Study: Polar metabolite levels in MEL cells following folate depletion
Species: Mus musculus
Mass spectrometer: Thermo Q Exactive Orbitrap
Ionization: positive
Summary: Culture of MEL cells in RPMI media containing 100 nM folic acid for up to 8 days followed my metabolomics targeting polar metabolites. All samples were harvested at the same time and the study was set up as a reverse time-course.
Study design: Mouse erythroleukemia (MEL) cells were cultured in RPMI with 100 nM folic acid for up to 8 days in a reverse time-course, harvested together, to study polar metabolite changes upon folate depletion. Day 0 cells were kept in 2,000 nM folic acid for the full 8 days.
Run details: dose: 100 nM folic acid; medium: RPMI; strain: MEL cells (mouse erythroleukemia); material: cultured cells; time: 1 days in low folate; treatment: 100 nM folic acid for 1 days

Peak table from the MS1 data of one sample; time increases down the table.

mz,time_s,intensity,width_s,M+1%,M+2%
138.091,155,1.2e5,15,-,-
254.159,155,1.2e5,16,-,-
298.346,155,7.4e4,6,-,-
169.076,157,2.8e5,13,-,-
312.326,157,1.3e5,42,11,-
133.086,160,1.1e5,18,-,-
144.102,160,6.3e4,10,-,-
204.087,160,6.2e4,9,-,-
89.060,161,2.7e5,16,-,-
183.149,161,1.5e5,61,-,-
173.078,161,1.3e5,13,-,-
110.024,161,1.1e5,12,-,-
752.518,161,9.1e4,13,-,-
116.126,161,8.9e4,9,-,-
180.102,161,8.7e4,16,-,-
156.102,161,7.9e4,7,-,-
98.096,161,7.5e4,19,-,-
740.556,161,6.7e4,7,-,-
798.635,161,6.5e4,6,-,-
155.118,161,6.1e4,9,-,-
274.132,161,5.8e4,7,-,-
186.058,163,2.9e5,32,-,-
100.076,163,2.2e5,39,-,-
74.060,163,2.1e5,12,-,-
217.107,163,1.6e5,41,-,-
228.048,163,1.5e5,19,-,-
309.086,163,1.2e5,16,-,-
223.092,163,1.0e5,18,-,-
305.303,163,8.6e4,30,-,-
214.253,163,7.9e4,16,-,-
159.082,163,7.8e4,9,-,-
87.511,163,7.6e4,12,-,-
143.040,163,7.2e4,15,-,-
308.185,163,7.1e4,6,-,-
342.300,163,6.8e4,4,-,-
452.394,163,6.1e4,4,-,-
162.058,166,3.3e5,26,-,-
126.102,166,9.1e4,13,-,-
168.113,166,8.3e4,26,-,-
260.185,166,7.1e4,23,-,-
142.086,166,6.7e4,18,-,-
205.086,166,6.6e4,7,-,-
304.175,166,6.2e4,9,-,-
340.212,166,5.7e4,7,-,-
296.098,167,6.8e5,18,14,-
131.081,167,4.8e5,13,-,-
70.065,167,1.7e5,20,-,-
336.165,167,1.7e5,17,-,-
358.201,167,1.5e5,184,-,-
176.139,167,1.3e5,15,-,-
240.142,167,1.2e5,139,-,-
145.097,167,9.1e4,13,-,-
313.089,167,8.2e4,10,-,-
185.201,167,7.1e4,7,-,-
267.195,167,7.1e4,4,-,-
368.425,167,6.6e4,137,-,-
648.461,167,6.1e4,6,-,-
102.055,167,6.0e4,7,-,-
308.133,169,2.2e5,16,-,-
273.097,170,1.0e5,16,-,-
258.170,170,6.9e4,16,-,-
206.066,171,5.0e5,13,-,-
280.175,171,4.5e5,41,13,-
304.299,171,3.2e5,49,-,-
150.112,171,9.7e4,38,-,-
201.069,171,8.5e4,7,-,-
211.180,171,7.9e4,25,-,-
211.169,171,7.2e4,6,-,-
274.201,171,7.1e4,6,-,-
253.128,171,6.9e4,7,-,-
154.086,171,6.0e4,12,-,-
708.511,173,3.1e5,242,-,-
144.927,173,2.2e5,164,-,-
235.117,173,1.1e5,41,-,-
730.572,173,7.6e4,9,-,-
131.118,173,6.6e4,15,-,-
141.102,173,6.6e4,9,-,-
355.097,173,5.9e4,12,-,-
244.263,174,1.3e5,34,-,-
157.097,174,1.0e5,25,-,-
208.154,174,8.0e4,13,-,-
228.123,174,7.1e4,10,-,-
254.175,174,6.6e4,23,-,-
799.668,174,6.3e4,9,-,-
286.310,176,1.2e5,40,-,-
75.100,176,7.5e4,104,-,-
155.107,177,8.5e4,69,-,-
85.076,179,1.8e5,56,-,-
154.097,179,1.7e5,16,-,-
123.050,179,1.6e5,7,-,-
131.162,179,7.5e4,6,-,-
305.243,179,6.7e4,28,-,-
359.204,179,6.4e4,6,-,-
201.123,179,6.3e4,6,-,-
189.049,180,2.8e5,20,-,-
83.060,180,2.4e5,25,-,-
112.087,180,1.6e5,29,-,-
275.106,180,1.5e5,31,-,-
174.055,180,1.1e5,18,-,-
114.066,180,8.8e4,13,-,-
648.461,180,8.6e4,89,-,-
290.269,180,8.3e4,81,-,-
100.112,180,7.7e4,16,-,-
400.243,180,7.4e4,15,-,-
314.180,180,7.0e4,6,-,-
748.577,180,6.6e4,6,-,-
211.169,180,6.5e4,29,-,-
155.118,180,6.0e4,15,-,-
144.102,180,5.9e4,10,-,-
191.061,182,4.6e5,19,-,-
176.038,182,3.7e5,13,-,-
192.069,182,1.5e5,16,-,-
152.071,182,1.3e5,26,-,-
143.040,182,8.7e4,25,-,-
284.331,182,7.8e4,45,-,-
200.128,182,7.1e4,7,-,-
129.075,183,4.0e5,12,-,-
124.052,183,3.2e5,9,-,-
155.081,183,1.1e5,16,-,-
156.138,183,7.4e4,101,-,-
775.601,183,6.9e4,9,-,-
125.082,185,1.8e5,37,-,-
137.082,185,1.4e5,4,-,-
171.185,185,1.3e5,51,-,-
247.166,185,9.4e4,15,-,-
570.457,185,8.7e4,132,-,-
172.097,185,7.5e4,21,-,-
91.743,185,6.5e4,6,-,-
179.126,185,5.8e4,10,-,-
167.093,186,3.5e5,15,-,-
96.081,186,1.3e5,214,-,-
252.109,186,7.5e4,18,-,-
188.128,186,6.9e4,23,-,-
215.139,186,6.3e4,12,-,-
178.123,188,3.7e5,107,-,-
223.117,188,2.3e5,16,-,-
245.099,188,1.7e5,13,-,-
232.118,188,1.4e5,19,-,-
90.055,188,1.1e5,16,-,-
110.071,188,8.7e4,22,-,-
78.956,188,6.7e4,44,-,-
320.163,188,6.4e4,12,-,-
211.180,188,6.3e4,7,-,-
257.152,188,6.0e4,4,-,-
246.170,189,1.3e5,29,-,-
171.090,189,6.0e4,6,-,-
159.168,190,6.7e4,43,-,-
148.097,192,4.8e5,16,-,-
250.093,192,1.5e5,16,-,-
127.086,192,1.3e5,60,-,-
233.186,192,8.6e4,23,-,-
120.065,192,7.4e4,13,-,-
131.118,192,6.3e4,44,-,-
97.076,193,1.7e5,15,-,-
357.059,193,7.7e4,14,-,-
161.092,195,5.8e5,21,-,-
144.065,195,2.7e5,26,-,-
139.018,195,1.9e5,22,-,-
319.128,195,1.6e5,19,-,-
161.050,196,1.0e5,16,-,-
286.103,196,7.7e4,16,-,-
184.097,198,5.6e4,12,-,-
157.028,199,1.8e5,13,-,-
239.175,199,1.1e5,21,-,-
119.081,199,9.4e4,10,-,-
203.139,199,9.3e4,37,-,-
85.076,199,7.9e4,10,-,-
148.043,201,3.0e5,19,-,-
180.044,201,1.8e5,19,-,-
198.055,201,1.6e5,12,-,-
179.060,201,1.0e5,10,-,-
206.048,201,1.0e5,25,-,-
136.087,201,8.8e4,6,-,-
101.071,201,8.5e4,15,-,-
163.098,201,8.1e4,9,-,-
154.097,201,6.9e4,12,-,-
154.086,201,6.4e4,7,-,-
257.153,201,6.4e4,4,-,-
182.077,201,6.3e4,13,-,-
290.123,201,6.1e4,43,-,-
228.232,205,2.9e5,47,-,-
233.914,205,1.1e5,21,-,-
212.149,205,6.4e4,32,-,-
151.012,207,1.0e5,82,-,-
126.066,207,9.1e4,22,-,-
158.137,207,5.6e4,9,-,-
149.013,208,2.3e5,86,-,-
235.913,208,8.8e4,18,-,-
169.058,208,8.2e4,19,-,-
185.092,210,6.9e5,19,11,-
142.620,210,1.4e5,31,-,-
98.071,210,1.1e5,10,-,-
233.149,210,8.0e4,40,-,-
103.955,210,7.7e4,50,-,-
136.022,210,7.4e4,50,-,-
242.222,210,7.2e4,9,-,-
263.139,210,6.7e4,32,-,-
255.137,210,6.6e4,25,-,-
812.614,210,6.0e4,28,-,-
198.185,210,5.7e4,10,-,-
257.151,210,5.6e4,13,-,-
394.134,210,5.9e4,32,-,-
157.072,211,7.3e4,12,-,-
300.091,211,6.2e4,11,-,-
126.102,213,8.7e4,66,-,-
702.539,213,7.3e4,28,-,-
228.123,213,6.0e4,19,-,-
173.038,213,5.8e4,7,-,-
137.046,214,5.7e5,18,-,-
145.097,214,2.2e5,19,-,-
284.233,214,1.4e5,28,-,-
210.079,214,1.0e5,25,-,-
328.161,214,8.4e4,15,-,-
100.039,215,5.1e5,16,-,-
229.154,215,4.1e5,40,-,-
377.145,215,3.9e5,22,23,-
283.103,215,2.6e5,18,15,-
245.222,215,1.0e5,146,-,-
117.066,215,9.5e4,18,-,-
142.086,215,6.3e4,78,-,-
314.147,215,6.3e4,4,-,-
138.066,215,5.6e4,12,-,-
121.040,217,9.3e4,23,-,-
317.113,217,6.8e4,23,-,-
139.050,218,1.6e5,35,-,-
709.515,218,1.6e5,247,-,-
167.081,218,1.2e5,40,-,-
273.045,218,7.4e4,7,-,-
550.628,218,6.5e4,18,-,-
248.237,218,6.5e4,35,-,-
134.060,220,9.5e4,13,-,-
171.078,221,1.0e5,13,-,-
355.116,221,9.4e4,53,-,-
124.076,221,6.8e4,9,-,-
271.074,223,7.3e5,22,-,-
146.027,223,1.1e5,26,-,-
196.077,223,8.4e4,12,-,-
137.071,223,6.9e4,29,-,-
312.130,223,1.1e5,18,-,-
130.059,224,1.2e5,25,-,-
206.048,224,7.2e4,16,-,-
238.180,224,6.4e4,26,-,-
138.055,224,5.7e4,18,-,-
155.118,226,6.3e4,53,-,-
124.039,227,1.9e5,25,-,-
241.093,227,9.3e4,16,-,-
279.134,227,6.4e4,12,-,-
86.060,227,5.7e4,13,-,-
272.078,227,7.8e4,23,-,-
150.055,229,3.1e5,16,-,-
217.064,232,1.9e5,31,-,-
169.069,232,1.1e5,16,-,-
238.093,233,3.3e5,18,-,-
304.259,233,1.3e5,44,-,-
150.112,234,7.6e5,25,-,-
73.076,234,4.2e5,6,-,-
112.087,234,3.7e5,6,-,-
137.082,234,3.2e5,6,-,-
101.071,234,1.7e5,6,-,-
154.097,234,1.5e5,4,-,-
170.092,234,1.4e5,13,-,-
136.087,234,1.2e5,4,-,-
163.098,234,1.0e5,10,-,-
181.108,234,9.0e4,4,-,-
156.077,234,8.4e4,7,-,-
186.196,234,7.1e4,76,-,-
142.097,234,6.6e4,6,-,-
100.076,234,6.5e4,13,-,-
164.093,234,6.2e4,7,-,-
129.102,234,5.8e4,35,-,-
153.051,234,5.7e4,37,-,-
269.160,237,7.0e4,33,-,-
464.206,237,6.0e4,35,-,-
128.953,239,4.1e5,162,-,-
242.175,239,5.9e4,7,-,-
136.022,239,5.7e4,22,-,-
319.197,239,2.1e5,37,-,-
157.170,240,2.0e5,70,-,-
262.201,240,9.6e4,18,-,-
188.092,240,8.2e4,48,-,-
233.914,242,6.1e4,21,-,-
203.183,242,5.8e4,7,-,-
229.097,243,3.0e5,23,-,-
272.124,243,1.7e5,19,6,-
306.119,243,9.5e4,19,-,-
180.102,243,7.9e4,91,-,-
349.208,245,6.9e4,40,-,-
157.097,245,6.6e4,34,-,-
189.113,245,5.7e4,6,-,-
74.060,245,5.6e4,41,-,-
274.139,245,1.5e5,38,-,-
296.135,246,9.4e4,13,-,-
200.128,246,7.0e4,34,-,-
160.152,246,6.5e4,18,-,-
119.085,248,7.1e4,42,-,-
227.102,248,6.5e4,54,-,-
614.482,248,5.7e4,29,-,-
251.077,248,2.0e5,16,-,-
249.061,249,5.7e4,10,-,-
189.123,251,1.6e5,82,-,-
169.133,251,6.3e4,15,-,-
248.160,252,4.4e5,38,-,-
288.082,252,4.2e5,22,9,-
258.108,252,3.7e5,17,12,-
180.086,252,2.4e5,34,-,-
112.050,252,2.3e5,20,-,-
242.222,252,1.0e5,63,-,-
205.086,252,5.9e4,18,-,-
152.057,254,2.7e5,29,-,-
98.071,254,1.6e5,9,-,-
172.097,254,1.3e5,35,-,-
140.057,254,6.7e4,15,-,-
209.153,254,5.6e4,41,-,-
131.162,256,6.9e4,77,-,-
333.129,258,8.1e4,21,-,-
145.985,258,5.7e4,31,-,-
140.082,259,2.1e5,19,-,-
137.082,259,2.0e5,18,-,-
154.097,259,1.2e5,13,-,-
136.087,259,9.9e4,29,-,-
163.098,259,9.9e4,18,-,-
193.108,259,8.9e4,12,-,-
156.077,259,7.4e4,16,-,-
165.077,259,5.8e4,7,-,-
169.108,259,5.7e4,6,-,-
203.102,261,4.5e5,38,-,-
73.076,261,3.4e5,9,-,-
101.071,261,1.1e5,10,-,-
138.102,261,6.7e4,6,-,-
168.113,261,6.5e4,13,-,-
110.071,261,6.0e4,6,-,-
180.065,262,3.7e5,28,-,-
155.081,262,2.9e5,20,-,-
367.161,262,2.1e5,23,-,-
219.134,262,9.0e4,42,-,-
112.039,262,8.6e4,15,-,-
238.180,262,7.5e4,57,-,-
747.571,262,7.1e4,12,-,-
203.183,262,6.2e4,19,-,-
160.152,262,5.9e4,13,-,-
191.048,264,3.5e5,35,-,-
130.050,264,2.6e5,19,-,-
175.107,264,2.3e5,13,-,-
251.981,264,1.4e5,47,-,-
222.122,264,1.2e5,42,-,-
88.021,264,1.2e5,25,-,-
178.053,264,1.1e5,48,-,-
148.982,264,9.7e4,20,-,-
316.150,264,9.1e4,36,-,-
260.160,264,7.9e4,31,-,-
184.097,264,7.7e4,25,-,-
131.118,264,7.7e4,38,-,-
220.129,264,7.1e4,10,-,-
190.126,264,6.3e4,50,-,-
147.076,264,6.2e4,9,-,-
128.070,264,6.2e4,16,-,-
383.217,264,5.8e4,7,-,-
171.185,264,5.6e4,6,-,-
90.055,267,8.5e4,61,-,-
242.099,268,4.9e5,44,-,-
176.037,268,2.7e5,33,-,-
138.034,268,2.3e5,26,-,-
174.077,268,1.3e5,20,-,-
246.114,268,9.2e4,26,-,-
100.112,268,8.3e4,137,-,-
223.107,268,7.4e4,16,-,-
775.638,268,6.6e4,7,-,-
298.114,268,3.8e5,30,-,-
324.091,268,5.8e4,28,-,-
369.149,270,1.3e5,39,-,-
129.104,270,1.2e5,6,-,-
766.535,270,8.6e4,13,-,-
316.211,270,6.7e4,31,-,-
170.117,271,7.0e4,16,-,-
361.208,271,7.1e4,57,-,-
258.073,273,7.9e4,23,-,-
219.142,273,7.2e4,20,-,-
286.139,273,7.2e4,32,-,-
290.153,274,4.6e5,37,-,-
196.083,274,3.8e5,22,-,-
202.107,274,1.9e5,46,-,-
178.072,274,1.5e5,22,-,-
217.082,274,1.5e5,20,-,-
282.102,274,1.3e5,23,-,-
117.080,274,1.1e5,7,-,-
326.145,274,9.0e4,25,-,-
126.066,274,8.3e4,35,-,-
149.082,274,6.6e4,9,-,-
136.022,274,6.2e4,13,-,-
172.097,274,6.0e4,19,-,-
292.284,274,6.0e4,9,-,-
263.081,274,5.6e4,4,-,-
158.081,274,5.6e4,6,-,-
218.138,275,6.2e5,25,-,-
210.133,275,3.5e5,22,-,-
146.117,275,1.5e5,29,-,-
206.066,275,8.6e4,122,-,-
136.087,275,8.2e4,13,-,-
203.183,275,6.0e4,10,-,-
138.102,275,5.8e4,12,-,-
